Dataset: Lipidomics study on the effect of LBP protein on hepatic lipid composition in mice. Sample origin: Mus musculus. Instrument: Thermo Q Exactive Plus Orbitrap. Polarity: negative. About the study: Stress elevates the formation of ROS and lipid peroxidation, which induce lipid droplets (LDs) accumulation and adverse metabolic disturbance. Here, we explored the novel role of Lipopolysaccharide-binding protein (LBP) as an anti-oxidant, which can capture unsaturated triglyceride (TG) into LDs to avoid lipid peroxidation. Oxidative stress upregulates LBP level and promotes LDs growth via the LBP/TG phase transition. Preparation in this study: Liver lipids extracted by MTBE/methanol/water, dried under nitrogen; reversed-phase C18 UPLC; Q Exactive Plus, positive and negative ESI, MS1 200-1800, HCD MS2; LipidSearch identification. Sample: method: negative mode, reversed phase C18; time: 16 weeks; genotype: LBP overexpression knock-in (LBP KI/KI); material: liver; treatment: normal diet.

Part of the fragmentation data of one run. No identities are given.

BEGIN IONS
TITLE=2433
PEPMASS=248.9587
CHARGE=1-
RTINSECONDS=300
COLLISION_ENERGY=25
112.984 100
136.908 3
180.910 53
180.971 3
198.921 3
END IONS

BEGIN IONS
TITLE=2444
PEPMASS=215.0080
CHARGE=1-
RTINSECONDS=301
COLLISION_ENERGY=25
214.958 1
215.008 100
215.056 1
END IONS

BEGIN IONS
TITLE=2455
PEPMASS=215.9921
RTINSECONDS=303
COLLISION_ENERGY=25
144.007 2
215.992 100
END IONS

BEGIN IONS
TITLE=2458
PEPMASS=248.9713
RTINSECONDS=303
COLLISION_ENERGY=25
112.984 100
136.908 3
180.910 52
180.971 2
198.921 3
248.971 87
END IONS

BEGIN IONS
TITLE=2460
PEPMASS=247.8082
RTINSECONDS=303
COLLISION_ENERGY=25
180.032 4
184.184 4
226.979 15
247.808 100
END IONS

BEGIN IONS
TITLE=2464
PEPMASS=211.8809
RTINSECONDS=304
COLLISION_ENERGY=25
126.903 100
154.060 3
211.881 26
END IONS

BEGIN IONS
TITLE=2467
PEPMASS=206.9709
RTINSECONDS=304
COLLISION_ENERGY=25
118.991 15
121.028 2
139.000 3
161.044 3
162.981 100
206.971 46
END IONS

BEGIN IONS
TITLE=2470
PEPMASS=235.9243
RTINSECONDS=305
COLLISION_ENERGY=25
87.924 9
103.919 25
110.936 3
118.595 3
123.945 6
146.937 6
168.026 100
190.927 5
235.925 3
END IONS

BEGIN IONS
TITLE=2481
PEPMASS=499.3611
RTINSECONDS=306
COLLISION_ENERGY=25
110.922 7
125.095 88
158.977 12
164.926 12
174.955 19
179.976 8
183.154 7
187.096 44
226.963 12
243.122 42
250.893 7
255.232 100
261.133 40
294.884 40
304.910 12
334.375 7
395.179 8
499.364 44
END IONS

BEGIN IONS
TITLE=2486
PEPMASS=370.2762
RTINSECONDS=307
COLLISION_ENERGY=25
110.935 76
115.929 68
137.277 82
150.450 67
231.661 100
END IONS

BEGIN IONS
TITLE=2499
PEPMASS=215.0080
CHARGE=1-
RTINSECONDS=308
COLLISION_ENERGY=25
215.008 100
215.047 1
215.057 1
215.127 1
END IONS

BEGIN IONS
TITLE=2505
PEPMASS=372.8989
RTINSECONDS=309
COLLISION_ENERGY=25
110.934 5
174.954 100
202.822 5
255.005 5
304.912 59
END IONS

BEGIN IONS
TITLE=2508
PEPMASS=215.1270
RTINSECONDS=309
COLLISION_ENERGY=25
214.960 1
214.969 1
215.008 100
215.047 1
215.057 1
215.126 1
END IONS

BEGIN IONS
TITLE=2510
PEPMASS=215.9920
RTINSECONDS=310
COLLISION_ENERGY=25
144.007 3
215.991 100
END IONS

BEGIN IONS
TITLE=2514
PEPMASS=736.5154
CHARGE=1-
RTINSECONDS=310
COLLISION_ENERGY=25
97.950 2
110.935 2
150.070 2
182.083 2
227.268 6
462.474 2
716.915 2
736.516 100
END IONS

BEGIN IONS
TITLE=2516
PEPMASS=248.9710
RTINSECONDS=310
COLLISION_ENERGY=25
112.984 100
136.908 2
180.910 43
228.768 2
248.971 81
END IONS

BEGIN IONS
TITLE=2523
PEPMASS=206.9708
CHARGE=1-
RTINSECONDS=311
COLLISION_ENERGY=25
118.991 15
121.028 2
139.000 3
161.044 2
162.981 100
206.971 47
END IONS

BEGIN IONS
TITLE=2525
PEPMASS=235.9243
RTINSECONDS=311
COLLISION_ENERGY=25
80.963 3
84.315 3
87.923 9
103.918 29
123.945 7
139.889 3
146.937 6
168.026 100
190.926 11
191.732 3
191.917 6
197.754 4
END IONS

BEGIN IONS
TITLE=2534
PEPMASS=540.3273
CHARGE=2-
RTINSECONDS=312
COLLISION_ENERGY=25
79.110 2
79.848 3
96.089 2
98.260 3
115.497 2
117.792 2
128.666 2
144.886 3
161.291 2
177.832 3
177.848 2
224.067 4
255.231 41
440.808 3
480.306 100
670.077 3
END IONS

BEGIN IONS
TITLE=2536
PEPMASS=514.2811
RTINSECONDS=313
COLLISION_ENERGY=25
168.021 3
212.993 3
249.231 4
514.281 100
END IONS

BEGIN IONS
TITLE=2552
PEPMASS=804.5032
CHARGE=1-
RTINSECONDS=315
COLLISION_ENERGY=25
112.984 3
255.230 2
281.246 8
736.515 100
744.557 3
END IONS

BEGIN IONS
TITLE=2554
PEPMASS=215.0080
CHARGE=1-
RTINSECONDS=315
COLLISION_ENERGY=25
214.959 1
214.969 1
215.008 100
215.057 1
215.125 1
END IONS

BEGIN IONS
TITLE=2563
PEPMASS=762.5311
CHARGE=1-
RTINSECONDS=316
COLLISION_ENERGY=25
110.931 2
110.940 2
112.983 2
464.729 2
753.006 2
762.530 100
END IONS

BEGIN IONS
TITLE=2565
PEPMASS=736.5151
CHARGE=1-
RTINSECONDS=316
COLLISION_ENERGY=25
81.834 3
184.123 1
736.515 100
END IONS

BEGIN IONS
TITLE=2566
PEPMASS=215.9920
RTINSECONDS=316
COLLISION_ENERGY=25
144.007 2
215.991 100
END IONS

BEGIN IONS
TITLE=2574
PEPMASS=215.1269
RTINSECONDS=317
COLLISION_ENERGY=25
214.958 1
215.008 100
215.047 1
215.056 1
215.126 1
END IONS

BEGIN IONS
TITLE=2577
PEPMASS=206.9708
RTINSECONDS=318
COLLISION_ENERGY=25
118.991 16
139.000 3
161.044 2
162.981 100
206.971 45
END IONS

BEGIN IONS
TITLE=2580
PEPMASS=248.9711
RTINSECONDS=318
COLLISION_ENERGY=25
112.984 79
136.908 2
180.910 30
198.921 2
248.971 100
END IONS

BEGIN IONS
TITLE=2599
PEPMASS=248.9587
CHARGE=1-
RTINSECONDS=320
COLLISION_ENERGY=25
112.984 100
136.908 3
180.910 36
198.921 3
END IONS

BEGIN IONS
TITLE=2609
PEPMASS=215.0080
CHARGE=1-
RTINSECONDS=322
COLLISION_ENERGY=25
214.958 1
215.008 100
215.127 1
END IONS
